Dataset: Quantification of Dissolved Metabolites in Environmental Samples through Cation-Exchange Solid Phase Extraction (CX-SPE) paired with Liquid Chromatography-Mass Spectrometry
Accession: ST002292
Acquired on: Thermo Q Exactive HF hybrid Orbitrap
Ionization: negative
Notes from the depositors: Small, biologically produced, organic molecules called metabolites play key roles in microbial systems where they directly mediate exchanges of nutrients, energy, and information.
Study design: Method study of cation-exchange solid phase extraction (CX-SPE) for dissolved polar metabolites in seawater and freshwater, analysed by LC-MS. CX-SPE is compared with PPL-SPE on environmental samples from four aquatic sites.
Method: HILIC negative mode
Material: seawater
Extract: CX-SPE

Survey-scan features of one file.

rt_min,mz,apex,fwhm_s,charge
13.22,320.896,3.6e4,13,-
13.22,160.949,3.4e4,48,-
13.24,61.027,6.9e4,20,-
13.24,193.073,4.8e4,38,-
13.24,124.001,4.7e4,93,-
13.24,256.915,4.1e4,49,-
13.24,61.005,3.7e4,14,-
13.24,76.003,3.7e4,5,-
13.24,222.915,3.6e4,8,-
13.26,160.051,1.3e5,9,-
13.26,116.024,1.3e5,6,-
13.26,120.019,8.4e4,4,-
13.26,135.030,5.9e4,14,-
13.26,204.089,5.7e4,17,-
13.26,151.051,5.4e4,42,-
13.26,243.100,5.1e4,30,-
13.26,227.107,5.0e4,22,-
13.26,158.035,4.9e4,31,-
13.26,255.100,4.6e4,14,-
13.26,176.082,4.2e4,28,-
13.26,132.019,4.0e4,19,-
13.26,95.060,3.9e4,34,-
13.29,61.036,5.0e4,7,-
13.31,155.988,6.8e4,11,-
13.31,416.843,5.5e4,7,-
13.32,115.003,1.7e5,30,-
13.32,100.003,5.9e4,39,-
13.32,82.960,3.8e4,62,-
13.34,180.926,6.3e4,82,-
13.34,170.027,3.6e4,34,-
13.35,163.024,1.3e5,39,-
13.35,228.981,8.4e4,9,-
13.35,286.891,4.9e4,66,-
13.37,141.000,1.6e5,72,-
13.37,268.925,1.2e5,91,-
13.37,172.062,1.0e5,12,-
13.37,283.629,6.4e4,985,-
13.37,76.003,4.4e4,12,-
13.37,182.931,3.6e4,45,-
13.39,61.017,5.9e4,18,-
13.39,117.091,5.2e4,156,-
13.39,237.089,4.6e4,35,-
13.39,158.016,3.9e4,25,-
13.40,125.899,8.1e4,3,-
13.42,144.975,1.8e5,251,-
13.42,101.060,1.5e5,12,-
13.42,440.861,7.4e4,90,-
13.42,181.014,6.1e4,14,-
13.42,313.932,3.5e4,37,-
13.43,140.071,3.5e4,17,-
13.47,61.116,1.6e5,21,-
13.47,212.132,7.4e4,78,-
13.47,350.870,6.8e4,43,-
13.47,132.039,4.6e4,14,-
13.47,167.053,3.8e4,13,-
13.47,94.997,3.6e4,21,-
13.47,188.093,3.5e4,25,-
13.47,381.204,3.5e4,60,-
13.48,137.940,2.2e5,183,-
13.50,230.105,3.5e4,16,-
13.53,61.001,2.5e5,5,-
13.55,187.062,1.5e5,6,-
13.55,202.073,1.4e5,5,-
13.55,119.024,1.1e5,15,-
13.55,185.083,1.0e5,11,-
13.55,183.067,9.1e4,4,-
13.55,119.060,8.5e4,5,-
13.55,135.055,8.5e4,20,-
13.55,205.073,6.0e4,32,-
13.55,109.941,5.6e4,55,-
13.55,61.004,5.3e4,23,-
13.55,215.093,4.0e4,9,-
13.55,217.072,3.9e4,16,-
13.55,117.045,3.9e4,10,-
13.55,61.010,3.7e4,20,-
13.56,244.906,1.2e5,97,-
13.56,212.016,6.0e4,9,-
13.58,214.081,2.2e5,11,-
13.58,99.008,4.0e4,20,-
13.58,164.035,4.0e4,42,-
13.60,114.935,8.9e4,15,-
13.61,152.986,9.4e4,15,-
13.61,115.039,7.4e4,38,-
13.61,215.010,3.5e4,44,-
13.63,147.029,1.1e5,56,-
13.63,122.071,4.5e4,27,-
13.65,124.051,1.9e5,42,-
13.65,160.949,4.4e4,21,-
13.66,226.994,9.6e4,10,-
13.66,212.019,6.3e4,5,-
13.66,145.983,5.0e4,40,-
13.66,139.937,4.4e4,35,-
13.66,176.046,3.6e4,58,-
13.66,79.029,3.6e4,8,-
13.68,166.957,1.9e5,234,-
13.68,417.976,4.4e4,84,-
13.69,76.003,6.5e4,8,-
13.69,115.014,3.6e4,14,-
13.73,297.153,3.4e4,18,-
13.74,122.035,2.4e5,11,-
13.74,204.913,1.1e5,101,-
13.74,84.019,7.3e4,13,-
13.74,215.002,5.7e4,9,-
13.74,246.898,5.5e4,73,-
13.74,78.958,4.7e4,57,-
13.74,180.077,3.7e4,38,-
13.74,84.044,3.7e4,10,-
13.76,61.115,1.5e5,17,-
13.76,94.004,5.2e4,17,-
13.76,76.987,3.8e4,19,-
13.78,237.089,5.1e4,12,-
13.79,90.009,2.4e5,13,-
13.79,190.073,1.5e5,13,-
13.79,216.089,1.1e5,12,-
13.79,165.077,8.5e4,15,-
13.79,255.100,6.4e4,10,-
13.79,142.040,5.8e4,26,-
13.79,158.035,5.7e4,8,-
13.79,230.105,4.8e4,34,-
13.79,229.084,4.4e4,10,-
13.79,154.061,4.1e4,70,-
13.79,199.062,4.1e4,14,-
13.79,211.074,4.1e4,35,-
13.79,207.088,3.6e4,18,-
13.79,199.073,3.6e4,15,-
13.82,334.897,2.5e5,94,-
13.82,212.016,6.9e4,15,-
13.84,61.001,2.7e5,8,-
13.84,61.027,6.3e4,19,-
13.84,281.052,6.3e4,22,-
13.89,114.935,8.4e4,7,-
13.91,138.977,7.7e4,13,-
13.92,183.491,4.4e4,21,-
13.92,132.019,3.6e4,11,-
13.96,400.868,1.7e5,94,-
13.96,141.066,3.5e4,21,-
13.97,158.016,3.9e4,52,-
13.99,114.935,9.2e4,6,-
14.00,227.107,4.5e4,19,-
14.02,139.006,1.3e5,39,-
14.02,61.017,8.1e4,11,-
14.02,74.961,4.3e4,96,-
14.02,196.062,4.2e4,21,-
14.04,78.918,7.1e4,79,-
14.04,84.990,5.2e4,25,-
14.05,141.000,1.4e5,47,-
14.05,92.927,4.1e4,95,-
14.05,211.073,3.6e4,4,-
14.07,61.001,2.4e5,6,-
14.07,178.933,4.8e4,59,-
14.07,61.004,4.8e4,7,-
14.09,122.035,1.8e5,6,-
14.09,114.935,9.2e4,7,-
14.09,162.078,5.0e4,110,-
14.12,96.987,4.1e4,78,-
14.13,61.115,1.6e5,55,-
14.13,138.940,4.8e4,35,-
14.13,506.832,4.7e4,23,-
14.13,61.009,3.5e4,5,-
14.15,149.008,1.9e5,12,-
14.15,227.111,5.0e4,21,-
14.15,176.057,3.9e4,12,-
14.18,61.036,4.5e4,18,-
14.20,61.005,4.5e4,19,-
14.20,115.029,4.3e4,7,-
14.20,169.051,4.3e4,21,-
14.20,211.074,3.5e4,22,-
14.22,118.998,1.3e5,28,-
14.23,122.035,2.4e5,14,-
14.23,110.939,8.3e4,43,-
14.23,61.027,6.2e4,30,-
14.23,137.046,3.6e4,9,-
14.25,124.051,1.8e5,20,-
14.25,434.897,5.6e4,12,-
14.25,151.051,4.4e4,52,-
14.25,235.122,4.3e4,40,-
14.25,126.030,4.0e4,36,-
14.26,114.935,9.3e4,12,-
14.26,339.200,3.9e4,80,-
14.26,159.030,3.9e4,18,-
14.28,100.490,1.1e5,5,-
14.28,199.073,4.0e4,20,-
14.30,215.010,6.1e4,26,-
14.30,364.900,3.9e4,16,-
14.30,172.070,3.7e4,39,-
14.31,222.968,2.7e5,14,-
14.31,262.961,1.6e5,13,-
14.31,156.996,9.1e4,21,-
14.31,95.013,5.6e4,16,-
14.31,158.975,4.3e4,11,-
14.33,328.933,1.2e5,13,-
14.33,100.986,9.5e4,15,-
14.33,368.925,7.7e4,14,-
14.33,374.952,5.6e4,11,-
14.35,171.983,8.1e4,15,-
14.35,258.921,4.5e4,81,-
14.36,149.008,2.4e5,19,-
14.36,136.942,1.4e5,39,-
14.36,141.000,1.3e5,21,-
14.36,76.003,5.9e4,18,-
14.36,227.107,5.4e4,23,-
14.36,95.060,4.6e4,80,-
14.38,320.896,4.2e4,62,-
14.38,285.964,3.7e4,13,-
14.38,298.914,3.6e4,23,-
14.39,61.017,3.7e4,6,-
14.43,214.081,2.1e5,7,-
14.43,90.009,1.7e5,10,-
14.44,146.965,9.6e4,24,-
14.44,171.102,3.9e4,27,-
14.44,137.046,3.8e4,19,-
14.44,132.019,3.7e4,24,-
14.46,198.954,6.5e4,27,-
14.49,217.072,3.6e4,10,-
14.51,122.035,2.4e5,12,-
14.51,107.024,2.0e5,16,-
14.51,124.051,1.8e5,14,-
14.51,104.024,5.9e4,10,-
14.51,84.027,5.0e4,40,-
14.51,155.035,4.1e4,18,-
14.51,204.998,4.1e4,18,-
14.53,61.036,4.7e4,8,-
14.53,79.029,3.6e4,13,-
14.54,139.006,1.0e5,90,-
14.54,107.986,6.2e4,17,-
14.56,322.899,3.8e4,13,-
14.56,243.100,3.7e4,18,-
14.57,256.927,5.5e4,20,-
14.57,237.089,4.9e4,30,-
14.59,204.497,2.3e5,13,-
14.59,212.018,7.1e4,54,-
14.59,216.934,7.0e4,13,-
14.59,370.864,4.6e4,18,-
14.61,209.976,5.9e4,19,-
14.61,174.078,3.9e4,14,-
14.61,112.014,3.5e4,22,-
14.62,114.935,9.4e4,22,-
14.62,150.962,9.0e4,16,-
14.62,204.089,4.1e4,12,-
14.64,90.009,1.7e5,8,-
14.64,93.008,1.4e5,7,-
14.64,141.000,1.2e5,16,-
14.64,134.071,9.1e4,9,-
14.64,110.969,7.3e4,15,-
14.64,146.054,5.0e4,6,-
14.64,158.072,4.9e4,6,-
14.64,200.965,4.9e4,11,-
14.64,199.073,4.0e4,4,-
14.64,158.035,3.5e4,17,-
14.66,66.009,2.6e5,7,-
14.66,210.972,1.9e5,20,-
14.66,124.051,1.8e5,12,-
14.66,108.019,1.6e5,8,-
14.66,65.997,1.4e5,20,-
14.66,69.008,8.5e4,7,-
14.66,94.004,6.9e4,5,-
14.66,76.987,6.7e4,5,-
14.66,166.062,6.6e4,14,-
14.66,76.003,6.1e4,5,-
14.66,200.057,6.0e4,10,-
14.66,193.073,5.7e4,38,-
14.66,366.927,4.6e4,14,-
14.66,159.030,4.4e4,29,-
14.66,252.901,4.4e4,10,-
14.66,151.062,4.4e4,20,-
14.66,180.077,3.9e4,17,-
14.66,292.894,3.8e4,15,-
14.66,241.085,3.7e4,6,-
14.66,255.100,3.4e4,4,-
14.67,287.954,8.9e4,24,-
14.67,330.871,7.6e4,17,-
14.67,92.032,4.6e4,20,-
14.67,307.986,4.0e4,13,-
14.67,436.835,4.0e4,18,-
14.69,224.906,2.5e5,17,-
14.69,173.035,4.2e4,76,-
14.69,178.933,3.5e4,6,-
14.70,366.838,5.7e4,8,-
14.72,264.899,1.4e5,16,-
14.74,262.954,1.3e5,11,-
14.74,340.931,4.6e4,7,-
14.75,101.034,4.9e4,4,-
14.77,300.866,8.1e4,12,-
14.77,402.805,5.4e4,7,-
14.77,174.908,3.6e4,12,-
14.79,226.002,3.6e4,6,-
14.80,260.874,2.1e5,12,-
14.80,270.939,2.0e5,10,-
14.80,380.823,1.0e5,7,-
14.80,243.088,1.0e5,12,-
14.80,61.027,7.4e4,26,-
14.80,269.943,5.2e4,8,-
14.80,296.922,4.0e4,4,-
14.80,93.017,3.8e4,47,-
14.82,576.758,7.1e4,18,-
14.83,181.328,1.3e5,11,-
14.83,120.937,1.2e5,17,-
14.83,152.917,5.0e4,13,-
14.85,96.984,1.5e5,161,-
14.85,61.036,8.6e4,20,-
14.87,141.000,1.4e5,31,-
14.87,212.132,8.0e4,34,-
14.87,89.013,7.3e4,16,-
14.87,81.952,6.5e4,11,-
14.87,232.883,6.2e4,12,-
14.87,176.082,4.3e4,54,-
14.88,308.048,1.7e5,15,-
14.88,95.951,1.5e5,17,-
14.88,176.933,9.6e4,10,-
14.88,227.105,9.0e4,18,-
14.88,61.027,8.9e4,8,-
14.88,97.207,7.5e4,11,-
14.88,612.829,6.9e4,16,-
14.88,176.916,6.8e4,6,-
14.88,139.969,5.5e4,8,-
14.90,61.115,2.1e5,22,-
14.90,195.926,1.5e5,11,-
14.90,196.931,1.3e5,10,-
14.90,114.935,1.1e5,33,-
14.90,180.942,8.9e4,13,-
14.90,175.936,7.9e4,10,-
14.90,348.870,5.8e4,21,-
14.90,768.849,5.4e4,12,-
14.90,94.996,3.5e4,57,-
14.91,108.019,2.6e5,10,-
14.91,124.051,2.2e5,17,-
14.91,138.066,2.0e5,12,-
14.91,116.024,1.6e5,6,-
14.91,96.942,1.4e5,11,-
14.91,528.951,1.2e5,9,-
14.91,135.055,1.2e5,10,-
14.91,134.071,1.1e5,12,-
14.91,108.039,1.0e5,11,-
14.91,123.019,9.0e4,8,-
14.91,133.059,8.3e4,17,-
14.91,684.972,8.3e4,11,-
14.91,227.110,7.8e4,31,-
14.91,142.040,7.6e4,16,-
14.91,178.062,7.3e4,11,-
14.91,69.008,6.6e4,16,-
14.91,94.004,6.0e4,11,-
14.91,179.057,5.9e4,37,-
14.91,374.900,5.2e4,12,-
14.91,200.057,4.9e4,19,-
14.91,116.034,4.7e4,9,-
14.91,151.051,4.5e4,10,-
14.93,409.002,1.9e5,13,-
14.93,184.991,9.2e4,12,-
14.93,648.900,8.7e4,13,-
14.93,804.920,5.5e4,7,-
14.93,272.922,5.5e4,8,-
14.93,434.826,4.9e4,5,-
14.94,254.911,1.5e5,12,-
14.94,191.019,1.4e5,14,-
14.94,134.915,1.1e5,19,-
14.94,330.893,8.3e4,14,-
14.94,114.994,8.0e4,16,-
14.94,96.712,7.8e4,13,-
14.94,180.981,7.7e4,16,-
14.94,157.011,7.0e4,62,-
14.94,210.992,6.9e4,12,-
14.94,76.003,6.8e4,6,-
14.94,61.004,4.9e4,24,-
14.94,296.922,3.9e4,7,-
14.96,214.081,2.7e5,19,-
14.96,218.905,1.8e5,17,-
14.96,253.914,1.3e5,13,-
14.96,492.880,1.1e5,14,-
14.96,314.877,9.8e4,12,-
14.96,138.984,6.8e4,30,-
14.98,336.859,2.7e5,17,-
14.98,456.808,1.6e5,18,-
14.98,230.997,1.3e5,13,-
14.98,203.056,9.5e4,14,-
14.98,218.944,9.0e4,16,-
14.98,478.790,8.3e4,19,-
14.98,348.903,7.2e4,11,-
14.98,271.925,5.5e4,6,-
14.99,216.981,2.3e5,12,-
14.99,358.841,1.6e5,12,-
14.99,338.855,4.2e4,11,-
14.99,115.014,3.6e4,9,-
14.99,132.029,3.5e4,7,-
15.01,195.051,5.6e4,9,-
15.01,158.072,4.2e4,35,-
15.01,199.073,4.2e4,7,-
15.03,500.773,5.8e4,11,-
15.03,272.883,3.9e4,10,-
15.05,380.823,7.3e4,9,-
15.06,260.874,1.9e5,14,-
15.06,300.866,8.6e4,12,-
15.06,402.805,7.6e4,9,-
15.06,190.965,4.6e4,13,-
15.09,224.906,2.6e5,54,-
15.09,406.831,3.6e4,20,-
15.09,280.873,3.4e4,9,-
15.11,169.051,3.6e4,19,-
15.11,235.121,3.6e4,17,-
15.16,210.932,5.3e4,33,-
15.18,232.924,1.2e5,63,-
